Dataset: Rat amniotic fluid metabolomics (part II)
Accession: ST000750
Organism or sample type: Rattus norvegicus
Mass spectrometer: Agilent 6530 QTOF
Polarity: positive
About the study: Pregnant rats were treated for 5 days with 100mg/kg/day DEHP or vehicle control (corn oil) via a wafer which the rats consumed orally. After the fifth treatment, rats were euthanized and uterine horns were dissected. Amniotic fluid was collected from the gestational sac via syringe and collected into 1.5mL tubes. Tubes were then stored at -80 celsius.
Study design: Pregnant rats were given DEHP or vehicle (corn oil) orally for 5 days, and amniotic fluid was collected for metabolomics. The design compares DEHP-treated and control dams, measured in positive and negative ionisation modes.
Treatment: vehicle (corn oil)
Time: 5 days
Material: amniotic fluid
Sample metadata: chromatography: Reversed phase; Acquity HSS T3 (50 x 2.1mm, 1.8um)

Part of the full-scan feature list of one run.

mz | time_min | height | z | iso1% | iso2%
123.004 | 9.46 | 2.7e3 | - | - | -
481.262 | 9.47 | 4.7e3 | 1 | 26 | -
151.036 | 9.47 | 2.4e3 | - | - | -
170.990 | 9.48 | 2.0e3 | - | - | -
168.985 | 9.53 | 2.0e3 | - | - | -
397.161 | 9.54 | 5.9e3 | 1 | 18 | 40
186.993 | 9.62 | 2.1e3 | - | - | -
136.039 | 9.62 | 2.1e3 | - | - | -
145.956 | 9.66 | 1.7e3 | - | - | -
249.147 | 9.73 | 2.5e3 | - | - | -
195.105 | 9.74 | 1.8e3 | - | - | -
116.029 | 9.80 | 2.5e3 | - | - | -
140.988 | 9.81 | 1.8e3 | - | - | -
186.991 | 9.82 | 1.8e3 | - | - | -
170.991 | 9.83 | 2.1e3 | - | - | -
145.956 | 9.83 | 1.7e3 | - | - | -
199.130 | 9.88 | 1.7e3 | - | - | -
136.041 | 9.92 | 2.1e3 | - | - | -
168.986 | 9.92 | 1.8e3 | - | - | -
523.140 | 9.93 | 2.2e3 | - | - | -
487.162 | 9.93 | 1.9e3 | 1 | 25 | -
574.548 | 9.94 | 2.0e3 | - | - | -
195.109 | 9.94 | 1.7e3 | - | - | -
313.198 | 9.95 | 2.5e3 | - | - | -
474.198 | 9.95 | 2.1e3 | - | - | -
244.086 | 9.95 | 1.8e3 | - | - | -
574.294 | 9.95 | 1.7e3 | 2 | 103 | -
170.990 | 9.96 | 2.1e3 | - | - | -
475.326 | 9.98 | 6.4e3 | 1 | 30 | -
143.033 | 9.98 | 2.6e3 | - | - | -
163.133 | 10.06 | 5.9e3 | 1 | 12 | -
107.070 | 10.06 | 1.7e3 | - | - | -
168.983 | 10.07 | 1.9e3 | - | - | -
207.159 | 10.10 | 7.8e3 | 1 | 13 | -
291.113 | 10.10 | 4.6e3 | 1 | 21 | -
123.057 | 10.10 | 3.7e3 | - | - | -
525.290 | 10.10 | 3.4e3 | 1 | 30 | -
197.080 | 10.11 | 4.0e3 | - | - | -
170.988 | 10.11 | 2.2e3 | - | - | -
134.041 | 10.11 | 1.7e3 | - | - | -
